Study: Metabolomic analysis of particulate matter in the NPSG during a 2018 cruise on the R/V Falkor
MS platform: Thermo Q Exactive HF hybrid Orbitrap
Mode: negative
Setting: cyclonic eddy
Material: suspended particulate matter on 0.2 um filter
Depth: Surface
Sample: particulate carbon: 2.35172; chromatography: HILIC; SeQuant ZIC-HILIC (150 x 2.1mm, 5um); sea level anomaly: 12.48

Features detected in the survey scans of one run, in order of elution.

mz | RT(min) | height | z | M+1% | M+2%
92.024 | 8.00 | 4.5e5 | - | - | -
178.815 | 8.00 | 4.4e5 | - | - | -
213.784 | 8.00 | 2.5e5 | - | - | -
108.019 | 8.00 | 1.5e5 | - | - | -
199.860 | 8.00 | 1.4e5 | - | - | -
355.862 | 8.00 | 9.9e4 | - | - | -
216.791 | 8.02 | 5.0e5 | - | - | -
134.035 | 8.02 | 3.5e5 | - | - | -
134.894 | 8.02 | 3.0e5 | - | - | -
136.891 | 8.02 | 1.1e5 | - | - | -
100.039 | 8.02 | 7.0e4 | - | - | -
222.784 | 8.03 | 3.1e5 | - | - | -
201.858 | 8.03 | 2.0e5 | - | - | -
255.882 | 8.03 | 1.4e5 | - | - | -
128.034 | 8.03 | 9.6e4 | - | - | -
191.092 | 8.03 | 6.0e4 | - | - | -
227.327 | 8.05 | 1.7e5 | - | - | -
211.786 | 8.05 | 1.3e5 | - | - | -
101.023 | 8.05 | 9.9e4 | - | - | -
140.046 | 8.05 | 8.4e4 | - | - | -
177.837 | 8.06 | 1.3e5 | - | - | -
199.097 | 8.06 | 8.5e4 | - | - | -
193.071 | 8.08 | 1.5e5 | - | - | -
219.898 | 8.08 | 8.9e4 | - | - | -
150.030 | 8.08 | 8.3e4 | - | - | -
74.961 | 8.09 | 5.4e5 | - | - | -
201.113 | 8.09 | 2.7e5 | - | - | -
261.098 | 8.09 | 1.0e5 | - | - | -
83.049 | 8.09 | 1.0e5 | - | - | -
96.056 | 8.09 | 7.9e4 | - | - | -
61.002 | 8.11 | 2.5e5 | - | - | -
131.035 | 8.11 | 2.3e5 | - | - | -
357.859 | 8.11 | 1.4e5 | - | - | -
149.046 | 8.11 | 8.2e4 | - | - | -
356.858 | 8.12 | 3.0e5 | - | - | -
229.108 | 8.12 | 1.2e5 | - | - | -
108.936 | 8.12 | 9.4e4 | - | - | -
235.082 | 8.12 | 9.3e4 | - | - | -
231.124 | 8.12 | 9.3e4 | - | - | -
159.905 | 8.12 | 8.8e4 | - | - | -
436.833 | 8.12 | 8.8e4 | - | - | -
217.792 | 8.12 | 7.3e4 | - | - | -
60.967 | 8.14 | 6.9e5 | - | - | -
61.017 | 8.14 | 5.0e5 | - | - | -
158.844 | 8.14 | 3.5e5 | - | - | -
76.958 | 8.14 | 2.0e5 | - | - | -
178.833 | 8.14 | 2.0e5 | - | - | -
137.940 | 8.14 | 7.8e4 | - | - | -
374.869 | 8.15 | 5.8e5 | 1 | 36 | 103
161.045 | 8.15 | 4.1e5 | - | - | -
358.856 | 8.15 | 3.6e5 | - | - | -
131.035 | 8.15 | 3.6e5 | - | - | -
136.051 | 8.15 | 2.9e5 | - | - | -
61.017 | 8.15 | 2.5e5 | - | - | -
61.027 | 8.15 | 1.8e5 | - | - | -
172.062 | 8.15 | 1.3e5 | - | - | -
179.867 | 8.15 | 1.2e5 | - | - | -
160.051 | 8.15 | 1.2e5 | - | - | -
60.977 | 8.15 | 8.9e4 | - | - | -
319.140 | 8.15 | 7.1e4 | - | - | -
167.836 | 8.17 | 2.7e5 | - | - | -
291.145 | 8.17 | 1.8e5 | - | - | -
218.896 | 8.17 | 1.6e5 | - | - | -
221.896 | 8.17 | 1.4e5 | - | - | -
321.156 | 8.17 | 1.2e5 | - | - | -
90.009 | 8.17 | 1.0e5 | - | - | -
247.082 | 8.17 | 9.3e4 | - | - | -
196.833 | 8.17 | 8.8e4 | - | - | -
229.048 | 8.17 | 8.3e4 | - | - | -
257.103 | 8.17 | 6.6e4 | - | - | -
345.156 | 8.17 | 6.0e4 | - | - | -
171.831 | 8.18 | 2.2e5 | - | - | -
187.061 | 8.18 | 1.9e5 | - | - | -
206.075 | 8.18 | 1.7e5 | - | - | -
209.934 | 8.18 | 1.3e5 | - | - | -
373.873 | 8.18 | 1.3e5 | - | - | -
249.098 | 8.18 | 1.2e5 | - | - | -
296.891 | 8.20 | 1.1e5 | - | - | -
175.871 | 8.20 | 9.8e4 | - | - | -
305.125 | 8.20 | 9.4e4 | - | - | -
312.751 | 8.20 | 9.1e4 | - | - | -
155.910 | 8.21 | 3.3e5 | - | - | -
210.931 | 8.23 | 4.0e5 | - | - | -
232.925 | 8.23 | 2.7e5 | - | - | -
157.907 | 8.23 | 2.5e5 | - | - | -
335.172 | 8.23 | 1.1e5 | - | - | -
71.013 | 8.23 | 1.0e5 | - | - | -
298.889 | 8.23 | 9.0e4 | - | - | -
60.016 | 8.23 | 7.7e4 | - | - | -
138.019 | 8.23 | 6.1e4 | - | - | -
390.887 | 8.23 | 6.0e4 | - | - | -
175.839 | 8.24 | 2.1e5 | - | - | -
216.898 | 8.24 | 1.1e5 | - | - | -
129.091 | 8.24 | 1.0e5 | - | - | -
314.749 | 8.24 | 8.0e4 | - | - | -
241.108 | 8.24 | 8.0e4 | - | - | -
240.783 | 8.24 | 7.9e4 | - | - | -
100.039 | 8.24 | 7.7e4 | - | - | -
157.086 | 8.24 | 6.4e4 | - | - | -
140.872 | 8.26 | 5.5e5 | - | - | -
169.833 | 8.26 | 3.2e5 | - | - | -
286.912 | 8.26 | 3.1e5 | - | - | -
288.909 | 8.26 | 2.0e5 | - | - | -
336.899 | 8.26 | 1.9e5 | - | - | -
177.869 | 8.26 | 1.5e5 | - | - | -
191.056 | 8.26 | 1.3e5 | - | - | -
214.937 | 8.26 | 1.3e5 | - | - | -
275.150 | 8.26 | 9.9e4 | - | - | -
391.198 | 8.26 | 8.5e4 | - | - | -
243.087 | 8.26 | 7.5e4 | - | - | -
155.001 | 8.28 | 2.6e5 | - | - | -
276.932 | 8.28 | 1.6e5 | - | - | -
127.050 | 8.28 | 8.4e4 | - | - | -
287.912 | 8.28 | 8.1e4 | - | - | -
312.909 | 8.29 | 6.8e5 | - | - | -
314.906 | 8.29 | 3.5e5 | 1 | 20 | -
311.912 | 8.31 | 1.9e5 | - | - | -
257.103 | 8.31 | 8.7e4 | - | - | -
332.916 | 8.32 | 3.8e5 | - | - | -
275.114 | 8.32 | 1.7e5 | - | - | -
212.940 | 8.32 | 1.5e5 | - | - | -
194.836 | 8.32 | 7.4e4 | - | - | -
127.075 | 8.32 | 6.6e4 | - | - | -
154.946 | 8.32 | 6.2e4 | - | - | -
96.959 | 8.32 | 6.0e4 | - | - | -
301.130 | 8.32 | 5.8e4 | - | - | -
61.027 | 8.34 | 1.6e5 | - | - | -
60.869 | 8.35 | 3.2e5 | - | - | -
319.140 | 8.35 | 7.4e4 | - | - | -
313.909 | 8.37 | 1.9e5 | - | - | -
260.918 | 8.37 | 6.4e4 | - | - | -
363.167 | 8.38 | 6.5e4 | - | - | -
60.983 | 8.41 | 4.9e5 | - | - | -
329.923 | 8.41 | 2.0e5 | - | - | -
307.140 | 8.41 | 1.4e5 | - | - | -
172.062 | 8.41 | 1.1e5 | - | - | -
191.092 | 8.41 | 6.9e4 | - | - | -
254.792 | 8.41 | 6.1e4 | - | - | -
215.056 | 8.41 | 5.7e4 | - | - | -
61.001 | 8.43 | 3.9e5 | - | - | -
312.751 | 8.43 | 9.4e4 | - | - | -
210.842 | 8.43 | 8.0e4 | - | - | -
293.176 | 8.43 | 7.1e4 | - | - | -
333.916 | 8.43 | 6.8e4 | - | - | -
202.073 | 8.44 | 7.7e4 | - | - | -
257.925 | 8.46 | 1.3e5 | - | - | -
247.119 | 8.46 | 9.7e4 | - | - | -
61.009 | 8.46 | 6.3e4 | - | - | -
254.939 | 8.47 | 1.2e5 | - | - | -
121.028 | 8.47 | 1.1e5 | - | - | -
149.046 | 8.47 | 7.7e4 | - | - | -
137.940 | 8.47 | 7.2e4 | - | - | -
125.035 | 8.49 | 1.2e5 | - | - | -
227.331 | 8.49 | 8.7e4 | - | - | -
284.268 | 8.49 | 7.0e4 | - | - | -
391.198 | 8.49 | 6.1e4 | - | - | -
258.921 | 8.51 | 4.0e5 | - | - | -
187.097 | 8.51 | 2.0e5 | - | - | -
94.956 | 8.51 | 1.2e5 | - | - | -
259.921 | 8.51 | 8.9e4 | - | - | -
155.070 | 8.51 | 6.5e4 | - | - | -
117.018 | 8.51 | 5.8e4 | - | - | -
199.954 | 8.52 | 8.0e4 | - | - | -
319.140 | 8.54 | 7.3e4 | - | - | -
183.067 | 8.54 | 6.3e4 | - | - | -
92.959 | 8.55 | 2.5e5 | - | - | -
128.900 | 8.55 | 1.1e5 | - | - | -
197.958 | 8.57 | 1.6e5 | - | - | -
90.009 | 8.57 | 1.5e5 | - | - | -
116.024 | 8.57 | 1.1e5 | - | - | -
96.911 | 8.57 | 1.0e5 | - | - | -
160.051 | 8.57 | 9.8e4 | - | - | -
89.013 | 8.57 | 9.5e4 | - | - | -
216.089 | 8.57 | 9.1e4 | - | - | -
119.024 | 8.57 | 8.2e4 | - | - | -
194.803 | 8.57 | 7.3e4 | - | - | -
225.089 | 8.57 | 6.7e4 | - | - | -
210.078 | 8.57 | 5.7e4 | - | - | -
198.954 | 8.58 | 6.1e5 | - | - | -
252.942 | 8.58 | 2.5e5 | - | - | -
131.035 | 8.58 | 2.0e5 | - | - | -
136.051 | 8.58 | 1.9e5 | - | - | -
189.040 | 8.58 | 1.3e5 | - | - | -
197.808 | 8.58 | 6.7e4 | - | - | -
126.903 | 8.60 | 1.7e5 | - | - | -
219.045 | 8.60 | 1.3e5 | - | - | -
108.019 | 8.60 | 9.3e4 | - | - | -
234.931 | 8.60 | 8.8e4 | - | - | -
200.094 | 8.60 | 6.0e4 | - | - | -
94.004 | 8.60 | 5.7e4 | - | - | -
99.019 | 8.61 | 7.3e4 | - | - | -
133.040 | 8.61 | 6.1e4 | - | - | -
94.956 | 8.63 | 1.2e5 | - | - | -
244.083 | 8.65 | 3.7e5 | - | - | -
181.071 | 8.65 | 7.4e4 | - | - | -
251.945 | 8.65 | 7.4e4 | - | - | -
131.035 | 8.66 | 2.0e5 | - | - | -
231.124 | 8.66 | 8.1e4 | - | - | -
289.070 | 8.68 | 2.6e5 | - | - | -
291.067 | 8.68 | 8.1e4 | - | - | -
